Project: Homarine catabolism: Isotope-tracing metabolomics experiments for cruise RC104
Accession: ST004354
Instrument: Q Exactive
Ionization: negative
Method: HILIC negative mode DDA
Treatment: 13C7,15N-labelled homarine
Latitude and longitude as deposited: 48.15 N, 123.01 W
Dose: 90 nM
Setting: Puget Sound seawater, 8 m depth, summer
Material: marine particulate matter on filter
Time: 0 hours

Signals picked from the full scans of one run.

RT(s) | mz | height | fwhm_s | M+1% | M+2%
712 | 96.9105 | 1.9e4 | 13 | - | -
712 | 241.9230 | 1.9e4 | 13 | - | -
713 | 121.0507 | 7.1e4 | 11 | - | -
713 | 133.0508 | 5.5e4 | 30 | - | -
713 | 101.0595 | 5.1e4 | 52 | - | -
713 | 175.0618 | 4.2e4 | 6 | - | -
713 | 144.0556 | 3.4e4 | 6 | - | -
713 | 96.0554 | 3.0e4 | 11 | - | -
713 | 90.0084 | 2.9e4 | 27 | - | -
713 | 146.0713 | 2.8e4 | 27 | - | -
713 | 256.2360 | 2.4e4 | 159 | - | -
713 | 198.0778 | 2.1e4 | 30 | - | -
713 | 173.0824 | 2.1e4 | 22 | - | -
713 | 84.0191 | 2.0e4 | 23 | - | -
713 | 119.0602 | 2.0e4 | 22 | - | -
713 | 133.0396 | 1.9e4 | 18 | - | -
713 | 160.0507 | 1.8e4 | 8 | - | -
713 | 214.9331 | 1.7e4 | 14 | - | -
713 | 110.0428 | 1.7e4 | 39 | - | -
713 | 216.0883 | 1.5e4 | 7 | - | -
713 | 257.4222 | 1.3e4 | 12 | - | -
713 | 135.0347 | 1.1e4 | 28 | - | -
714 | 148.1121 | 5.4e4 | 66 | - | -
714 | 136.8620 | 3.0e4 | 12 | - | -
714 | 166.0217 | 2.1e4 | 31 | - | -
714 | 243.4334 | 1.2e4 | 16 | - | -
716 | 157.9969 | 2.7e4 | 83 | - | -
716 | 311.3978 | 2.1e4 | 44 | - | -
716 | 87.0187 | 1.3e4 | 17 | - | -
717 | 61.0175 | 5.5e4 | 8 | - | -
717 | 102.0547 | 3.6e4 | 46 | - | -
717 | 105.9881 | 1.7e4 | 43 | - | -
717 | 143.9145 | 1.3e4 | 9 | - | -
717 | 158.9553 | 1.3e4 | 24 | - | -
718 | 61.0362 | 4.0e4 | 28 | - | -
718 | 249.9659 | 1.8e4 | 14 | - | -
718 | 275.9451 | 1.6e4 | 13 | - | -
718 | 118.0034 | 1.2e4 | 22 | - | -
720 | 212.0169 | 4.4e4 | 36 | - | -
720 | 256.4231 | 2.4e4 | 36 | - | -
720 | 100.0391 | 1.8e4 | 30 | - | -
721 | 341.1086 | 7.7e4 | 16 | - | -
721 | 118.0398 | 6.3e4 | 8 | - | -
721 | 122.0348 | 6.0e4 | 6 | - | -
721 | 107.0431 | 5.8e4 | 36 | - | -
721 | 171.0667 | 5.7e4 | 5 | - | -
721 | 157.0510 | 5.1e4 | 7 | - | -
721 | 110.0347 | 5.1e4 | 7 | - | -
721 | 159.0666 | 4.8e4 | 13 | - | -
721 | 68.0129 | 4.6e4 | 20 | - | -
721 | 147.0665 | 3.9e4 | 15 | - | -
721 | 162.0662 | 3.3e4 | 13 | - | -
721 | 97.0394 | 3.3e4 | 9 | - | -
721 | 135.0552 | 2.4e4 | 25 | - | -
721 | 172.0619 | 2.4e4 | 10 | - | -
721 | 115.0388 | 2.3e4 | 64 | - | -
721 | 177.0773 | 2.2e4 | 32 | - | -
721 | 146.0348 | 1.7e4 | 15 | - | -
721 | 250.9627 | 1.4e4 | 58 | - | -
721 | 152.0455 | 1.3e4 | 14 | - | -
721 | 69.0081 | 1.3e4 | 12 | - | -
721 | 119.0238 | 1.3e4 | 8 | - | -
722 | 149.0458 | 3.0e4 | 11 | - | -
722 | 136.8619 | 2.0e4 | 10 | - | -
722 | 96.9835 | 2.0e4 | 30 | - | -
722 | 190.0725 | 1.9e4 | 21 | - | -
722 | 61.1154 | 1.9e4 | 15 | - | -
722 | 228.0694 | 1.8e4 | 148 | - | -
722 | 254.9230 | 1.8e4 | 9 | - | -
722 | 131.0449 | 1.6e4 | 6 | - | -
722 | 154.0863 | 1.2e4 | 25 | - | -
723 | 61.1150 | 8.2e4 | 10 | - | -
723 | 211.2791 | 4.7e4 | 10 | - | -
723 | 145.0495 | 3.2e4 | 15 | - | -
723 | 207.9485 | 1.7e4 | 34 | - | -
723 | 318.8861 | 1.7e4 | 23 | - | -
723 | 199.1695 | 1.3e4 | 18 | - | -
724 | 235.1209 | 2.5e4 | 52 | - | -
724 | 212.0252 | 1.7e4 | 70 | - | -
724 | 200.9530 | 1.4e4 | 23 | - | -
725 | 134.0348 | 7.8e4 | 12 | - | -
725 | 136.0505 | 7.1e4 | 18 | - | -
725 | 131.0351 | 6.3e4 | 6 | - | -
725 | 65.0132 | 4.9e4 | 26 | - | -
725 | 121.0395 | 3.4e4 | 22 | - | -
725 | 138.0661 | 3.1e4 | 18 | - | -
725 | 125.0345 | 2.7e4 | 12 | - | -
725 | 65.9972 | 2.6e4 | 22 | - | -
725 | 160.0507 | 2.0e4 | 27 | - | -
725 | 133.0396 | 1.9e4 | 31 | - | -
725 | 301.9244 | 1.9e4 | 44 | - | -
725 | 174.0662 | 1.7e4 | 10 | - | -
725 | 94.9125 | 1.7e4 | 37 | - | -
725 | 251.9204 | 1.4e4 | 18 | - | -
725 | 96.9588 | 1.3e4 | 14 | - | -
725 | 108.0384 | 1.2e4 | 25 | - | -
727 | 82.0285 | 7.6e4 | 10 | - | -
727 | 148.0505 | 6.7e4 | 5 | - | -
727 | 150.0662 | 5.2e4 | 19 | - | -
727 | 163.0616 | 5.1e4 | 30 | - | -
727 | 107.0238 | 4.8e4 | 15 | - | -
727 | 95.0238 | 3.8e4 | 19 | - | -
727 | 124.0504 | 3.6e4 | 32 | - | -
727 | 111.0551 | 3.6e4 | 33 | - | -
727 | 108.0191 | 2.7e4 | 16 | - | -
727 | 61.0195 | 2.3e4 | 30 | - | -
727 | 264.4122 | 2.0e4 | 5 | - | -
727 | 116.0241 | 1.9e4 | 22 | - | -
727 | 134.0712 | 1.7e4 | 83 | - | -
727 | 164.9385 | 1.5e4 | 21 | - | -
727 | 116.9583 | 1.5e4 | 93 | - | -
727 | 107.0367 | 1.3e4 | 17 | - | -
728 | 150.9584 | 4.1e4 | 38 | - | -
728 | 311.8964 | 2.5e4 | 25 | 53 | -
728 | 136.9783 | 2.2e4 | 21 | - | -
728 | 264.9428 | 1.9e4 | 10 | - | -
728 | 206.1623 | 1.7e4 | 93 | - | -
728 | 117.0908 | 1.4e4 | 75 | - | -
728 | 221.1540 | 1.3e4 | 36 | - | -
732 | 114.9005 | 2.5e4 | 64 | - | -
732 | 180.9572 | 1.7e4 | 39 | - | -
732 | 164.0819 | 1.3e4 | 32 | - | -
732 | 164.0455 | 1.2e4 | 11 | - | -
733 | 261.9129 | 1.6e4 | 40 | - | -
735 | 214.0479 | 6.6e4 | 17 | - | -
735 | 61.0168 | 4.9e4 | 12 | - | -
735 | 104.0340 | 2.4e4 | 17 | - | -
735 | 127.8961 | 1.7e4 | 12 | - | -
735 | 116.8977 | 1.1e4 | 14 | - | -
736 | 152.0586 | 3.3e4 | 14 | - | -
736 | 136.8620 | 1.7e4 | 63 | - | -
736 | 144.0142 | 1.4e4 | 19 | - | -
737 | 147.0418 | 4.9e4 | 19 | - | -
737 | 244.0159 | 4.5e4 | 21 | - | -
737 | 202.0028 | 3.3e4 | 16 | - | -
737 | 181.0134 | 2.6e4 | 10 | - | -
737 | 140.9181 | 1.5e4 | 20 | - | -
737 | 93.9594 | 1.3e4 | 15 | - | -
737 | 74.9883 | 1.2e4 | 24 | - | -
737 | 134.9874 | 1.2e4 | 14 | - | -
738 | 61.1149 | 7.5e4 | 11 | - | -
738 | 151.0615 | 3.8e4 | 22 | - | -
738 | 168.0269 | 2.7e4 | 16 | - | -
738 | 226.0178 | 2.3e4 | 15 | - | -
739 | 119.0238 | 1.7e4 | 16 | - | -
739 | 113.0344 | 1.6e4 | 43 | - | -
739 | 127.0501 | 1.4e4 | 26 | - | -
739 | 61.0266 | 1.2e4 | 10 | - | -
740 | 134.8650 | 1.9e4 | 48 | - | -
740 | 246.0134 | 1.5e4 | 20 | - | -
740 | 187.0283 | 1.1e4 | 20 | - | -
742 | 66.0085 | 1.7e4 | 20 | - | -
743 | 61.1150 | 6.5e4 | 13 | - | -
743 | 148.0506 | 5.9e4 | 13 | - | -
743 | 199.1696 | 1.7e4 | 41 | - | -
743 | 302.0244 | 1.4e4 | 11 | - | -
744 | 131.0351 | 4.7e4 | 13 | - | -
744 | 171.0667 | 3.6e4 | 17 | - | -
744 | 98.9477 | 3.1e4 | 135 | - | -
744 | 189.0773 | 2.5e4 | 34 | - | -
744 | 302.0068 | 2.3e4 | 14 | - | -
744 | 92.9661 | 1.6e4 | 31 | - | -
744 | 89.0132 | 1.5e4 | 23 | - | -
744 | 166.0613 | 1.3e4 | 18 | - | -
744 | 152.0454 | 1.3e4 | 15 | - | -
744 | 173.0825 | 1.2e4 | 9 | - | -
744 | 119.0603 | 1.2e4 | 9 | - | -
744 | 123.0187 | 1.2e4 | 31 | - | -
745 | 75.0074 | 5.4e4 | 10 | - | -
745 | 129.0909 | 2.5e4 | 115 | - | -
745 | 245.0167 | 1.8e4 | 21 | - | -
745 | 61.0259 | 1.7e4 | 89 | - | -
747 | 198.0780 | 1.9e4 | 12 | - | -
747 | 202.0727 | 1.5e4 | 14 | - | -
747 | 116.0242 | 1.5e4 | 20 | - | -
747 | 166.9515 | 1.3e4 | 8 | - | -
747 | 187.0616 | 1.2e4 | 19 | - | -
747 | 135.0301 | 1.2e4 | 12 | - | -
748 | 160.0605 | 2.0e4 | 18 | - | -
748 | 142.9161 | 1.2e4 | 9 | - | -
749 | 161.0445 | 1.9e4 | 24 | - | -
749 | 118.0034 | 1.5e4 | 76 | - | -
749 | 160.9533 | 1.1e4 | 13 | - | -
750 | 61.0360 | 3.9e4 | 5 | - | -
750 | 174.0875 | 1.4e4 | 16 | - | -
750 | 503.1614 | 1.4e4 | 25 | - | -
752 | 61.0166 | 4.9e4 | 6 | - | -
752 | 284.2674 | 1.6e4 | 145 | - | -
752 | 96.9104 | 1.2e4 | 8 | - | -
753 | 131.0814 | 1.7e4 | 16 | - | -
753 | 276.9420 | 1.4e4 | 36 | - | -
753 | 200.9530 | 1.2e4 | 29 | - | -
754 | 211.2789 | 4.7e4 | 22 | - | -
754 | 94.9629 | 4.2e4 | 76 | - | -
754 | 319.3864 | 1.8e4 | 8 | - | -
754 | 159.0288 | 1.4e4 | 23 | - | -
754 | 61.0052 | 1.2e4 | 8 | - | -
756 | 61.1150 | 7.9e4 | 15 | - | -
756 | 212.8741 | 4.8e4 | 14 | - | -
756 | 257.4220 | 1.6e4 | 15 | - | -
756 | 296.8973 | 1.3e4 | 9 | - | -
757 | 141.0003 | 7.1e4 | 28 | - | -
757 | 212.1326 | 3.3e4 | 28 | - | -
757 | 212.0186 | 3.1e4 | 21 | - | -
757 | 61.9980 | 2.3e4 | 15 | - | -
757 | 189.0773 | 1.6e4 | 10 | - | -
757 | 112.0391 | 1.4e4 | 15 | - | -
758 | 347.8811 | 2.3e4 | 10 | 49 | -
758 | 61.0036 | 1.5e4 | 25 | - | -
759 | 174.9402 | 4.6e4 | 134 | - | -
759 | 211.2790 | 4.3e4 | 6 | - | -
759 | 121.0282 | 2.9e4 | 49 | - | -
759 | 302.9211 | 2.2e4 | 43 | - | -
759 | 195.9467 | 1.3e4 | 23 | - | -
761 | 208.9491 | 3.4e4 | 14 | - | -
761 | 311.3977 | 1.9e4 | 16 | - | -
761 | 271.9003 | 1.5e4 | 12 | - | -
762 | 61.0361 | 3.9e4 | 9 | - | -
762 | 319.8854 | 1.5e4 | 18 | - | -
762 | 251.4222 | 1.2e4 | 13 | - | -
763 | 145.0508 | 5.6e4 | 6 | - | -
763 | 172.0092 | 2.2e4 | 27 | - | -
763 | 290.9221 | 1.6e4 | 110 | - | -
763 | 211.9387 | 1.3e4 | 11 | - | -
764 | 75.0074 | 5.6e4 | 52 | - | -
764 | 116.0191 | 2.4e4 | 8 | - | -
764 | 253.9240 | 1.8e4 | 26 | - | -
764 | 173.0823 | 1.2e4 | 8 | - | -
764 | 211.7865 | 1.2e4 | 21 | - | -
764 | 232.9520 | 1.1e4 | 15 | - | -
767 | 166.9514 | 2.0e4 | 18 | - | -
767 | 80.9733 | 1.1e4 | 5 | - | -
768 | 341.1087 | 1.8e4 | 26 | - | -
768 | 242.9215 | 1.7e4 | 10 | - | -
768 | 290.9552 | 1.4e4 | 16 | - | -
769 | 61.0166 | 7.1e4 | 13 | - | -
769 | 211.2792 | 4.1e4 | 12 | - | -
769 | 150.9494 | 1.6e4 | 31 | - | -
769 | 94.9556 | 1.3e4 | 12 | - | -
769 | 116.0340 | 1.3e4 | 22 | - | -
769 | 227.2010 | 1.2e4 | 9 | - | -
771 | 61.0004 | 8.6e4 | 8 | - | -
771 | 61.1150 | 6.6e4 | 5 | - | -
771 | 220.9440 | 2.3e4 | 23 | - | -
771 | 129.0181 | 1.5e4 | 20 | - | -
771 | 61.9917 | 1.2e4 | 14 | - | -
772 | 141.0002 | 6.0e4 | 22 | - | -
772 | 171.0054 | 3.0e4 | 18 | - | -
772 | 192.9755 | 1.6e4 | 138 | - | -
773 | 211.0665 | 1.5e4 | 12 | - | -
773 | 133.0396 | 1.3e4 | 19 | - | -
775 | 415.1455 | 1.8e4 | 14 | - | -
775 | 74.9883 | 1.4e4 | 15 | - | -
775 | 134.9874 | 1.2e4 | 67 | - | -
776 | 275.9452 | 1.4e4 | 59 | - | -
776 | 243.4334 | 1.2e4 | 23 | - | -
778 | 61.0359 | 4.0e4 | 13 | - | -
778 | 221.9365 | 1.2e4 | 7 | - | -
778 | 74.9967 | 1.2e4 | 57 | - | -
779 | 316.9011 | 2.0e4 | 33 | - | -
779 | 123.0187 | 1.4e4 | 36 | - | -
779 | 254.4245 | 1.3e4 | 15 | - | -
779 | 348.9126 | 1.1e4 | 28 | - | -
780 | 147.0288 | 4.7e4 | 29 | - | -
780 | 149.0458 | 1.7e4 | 16 | - | -
780 | 115.0024 | 1.4e4 | 6 | - | -
780 | 158.9626 | 1.3e4 | 41 | - | -
781 | 145.0132 | 3.2e4 | 21 | - | -
782 | 312.3966 | 1.9e4 | 46 | - | -
782 | 265.4108 | 1.6e4 | 19 | - | -
782 | 348.3817 | 1.2e4 | 7 | - | -
783 | 101.0231 | 3.0e4 | 19 | - | -
783 | 275.1248 | 1.4e4 | 17 | - | -
783 | 116.8983 | 1.4e4 | 14 | - | -
783 | 115.0500 | 1.1e4 | 57 | - | -
783 | 227.2011 | 1.1e4 | 9 | - | -
785 | 212.2365 | 3.0e4 | 10 | - | -
785 | 221.4383 | 2.4e4 | 22 | - | -
785 | 61.0255 | 1.8e4 | 24 | - | -
785 | 158.9553 | 1.4e4 | 21 | - | -
786 | 250.9219 | 2.3e4 | 20 | - | -
786 | 94.9556 | 1.6e4 | 9 | - | -
786 | 347.8811 | 1.5e4 | 20 | - | -
786 | 212.0260 | 1.5e4 | 20 | - | -
786 | 61.0022 | 1.4e4 | 29 | - | -
786 | 199.9563 | 1.2e4 | 27 | - | -
787 | 61.0167 | 8.6e4 | 5 | - | -
787 | 211.2789 | 3.9e4 | 19 | - | -
787 | 61.0361 | 3.2e4 | 26 | - | -
787 | 195.9467 | 1.2e4 | 10 | - | -
789 | 95.0238 | 4.2e4 | 24 | - | -
789 | 111.0551 | 3.8e4 | 32 | - | -
789 | 97.0394 | 3.2e4 | 9 | - | -
789 | 211.9115 | 3.1e4 | 21 | - | -
789 | 94.0285 | 2.2e4 | 7 | - | -
789 | 258.9106 | 2.1e4 | 11 | - | -
789 | 198.0779 | 1.7e4 | 44 | - | -
789 | 212.2384 | 1.6e4 | 15 | - | -
789 | 187.0617 | 1.6e4 | 29 | - | -
790 | 108.0191 | 4.0e4 | 5 | - | -
790 | 94.9917 | 3.1e4 | 42 | - | -
790 | 125.0344 | 2.7e4 | 39 | - | -
790 | 254.9126 | 1.6e4 | 22 | - | -
790 | 238.9482 | 1.6e4 | 41 | - | -
790 | 98.0345 | 1.3e4 | 14 | - | -
790 | 107.0367 | 1.2e4 | 17 | - | -
790 | 95.0601 | 1.2e4 | 22 | - | -
791 | 242.9329 | 1.9e4 | 20 | - | -
791 | 267.9024 | 1.5e4 | 23 | - | -
791 | 262.9119 | 1.4e4 | 23 | - | -
791 | 172.0619 | 1.1e4 | 19 | - | -
793 | 230.0665 | 2.2e4 | 13 | - | -
793 | 262.4131 | 1.7e4 | 15 | - | -
793 | 298.9031 | 1.2e4 | 14 | - | -
794 | 94.9629 | 4.8e4 | 94 | - | -
794 | 212.0168 | 3.8e4 | 30 | - | -
794 | 288.9578 | 2.0e4 | 89 | - | -
794 | 256.9218 | 1.9e4 | 63 | - | -
794 | 319.3865 | 1.8e4 | 16 | - | -
794 | 199.1696 | 1.7e4 | 46 | - | -
794 | 212.1231 | 1.6e4 | 87 | - | -
794 | 276.9419 | 1.5e4 | 70 | - | -
794 | 103.9189 | 1.2e4 | 33 | - | -
795 | 208.9491 | 4.4e4 | 29 | - | -
795 | 167.9962 | 4.0e4 | 21 | - | -
795 | 421.0752 | 3.0e4 | 19 | - | -
795 | 274.9446 | 2.4e4 | 53 | - | -
795 | 318.8860 | 2.1e4 | 12 | - | -
795 | 61.0260 | 1.6e4 | 12 | - | -
795 | 61.0039 | 1.3e4 | 24 | - | -
796 | 65.0132 | 5.9e4 | 23 | - | -
796 | 258.9439 | 2.6e4 | 9 | - | -
796 | 61.0364 | 2.3e4 | 14 | - | -
796 | 160.0506 | 1.9e4 | 50 | - | -
796 | 311.3979 | 1.8e4 | 41 | - | -
796 | 146.0349 | 1.6e4 | 21 | - | -
796 | 232.9520 | 1.1e4 | 17 | - | -
798 | 103.9976 | 8.2e4 | 103 | - | -
798 | 130.0399 | 5.1e4 | 23 | - | -
798 | 150.9584 | 4.8e4 | 129 | - | -
798 | 116.0242 | 1.5e4 | 32 | - | -
798 | 89.0132 | 1.4e4 | 26 | - | -
798 | 356.8939 | 1.3e4 | 38 | - | -
799 | 131.0351 | 5.1e4 | 11 | - | -
799 | 157.0510 | 3.7e4 | 8 | - | -
799 | 263.9115 | 3.2e4 | 78 | - | -
799 | 93.0081 | 2.1e4 | 24 | - | -
799 | 87.0187 | 1.4e4 | 49 | - | -
799 | 173.0459 | 1.2e4 | 18 | - | -
799 | 119.0237 | 1.2e4 | 24 | - | -
800 | 145.0508 | 7.9e4 | 19 | - | -
800 | 141.0003 | 5.9e4 | 15 | - | -
800 | 179.9412 | 1.6e4 | 38 | - | -
800 | 187.9581 | 1.5e4 | 19 | - | -
800 | 173.0824 | 1.4e4 | 23 | - | -
800 | 199.9563 | 1.4e4 | 28 | - | -
800 | 119.0602 | 1.4e4 | 25 | - | -
801 | 61.1149 | 6.6e4 | 6 | - | -
801 | 92.9660 | 2.0e4 | 25 | - | -
801 | 340.9161 | 1.6e4 | 188 | - | -
801 | 202.0727 | 1.5e4 | 25 | - | -
801 | 158.9553 | 1.3e4 | 17 | - | -
803 | 175.0239 | 1.6e4 | 21 | - | -
803 | 242.9330 | 1.5e4 | 15 | - | -
804 | 174.9735 | 2.6e4 | 90 | - | -
804 | 257.9471 | 2.2e4 | 97 | - | -
804 | 142.9620 | 2.0e4 | 24 | - | -
804 | 200.9530 | 1.5e4 | 29 | - | -
804 | 216.0884 | 1.5e4 | 9 | - | -
804 | 139.0501 | 1.2e4 | 19 | - | -
804 | 348.9125 | 1.1e4 | 16 | - | -
805 | 165.0184 | 7.8e4 | 21 | 12 | -
805 | 163.0616 | 4.7e4 | 36 | - | -
805 | 211.2787 | 4.4e4 | 24 | - | -
805 | 65.9972 | 2.4e4 | 26 | - | -
805 | 348.3816 | 1.7e4 | 37 | - | -
805 | 140.0454 | 1.5e4 | 17 | - | -
805 | 135.0552 | 1.4e4 | 19 | - | -
805 | 161.0459 | 1.2e4 | 36 | - | -
808 | 131.0351 | 3.2e4 | 5 | - | -
808 | 254.9126 | 1.8e4 | 42 | - | -
808 | 190.0725 | 1.2e4 | 13 | - | -
809 | 61.0168 | 7.1e4 | 12 | - | -
809 | 211.2793 | 5.1e4 | 7 | - | -
809 | 157.0001 | 1.7e4 | 32 | - | -
809 | 221.9432 | 1.3e4 | 12 | - | -
809 | 158.9626 | 1.3e4 | 7 | - | -
810 | 61.1150 | 8.5e4 | 10 | - | -
810 | 141.0003 | 6.6e4 | 24 | - | -
810 | 115.0024 | 4.1e4 | 14 | - | -
810 | 105.9346 | 2.2e4 | 78 | - | -
810 | 310.8974 | 1.6e4 | 104 | - | -
810 | 347.8813 | 1.4e4 | 19 | - | -
810 | 318.8984 | 1.1e4 | 11 | - | -
811 | 264.4121 | 2.5e4 | 36 | - | -
811 | 262.9117 | 1.5e4 | 12 | - | -
812 | 157.0105 | 1.2e4 | 35 | - | -
812 | 339.8815 | 1.2e4 | 7 | - | -
814 | 207.9524 | 3.9e4 | 116 | - | -
814 | 80.0104 | 2.9e4 | 48 | - | -
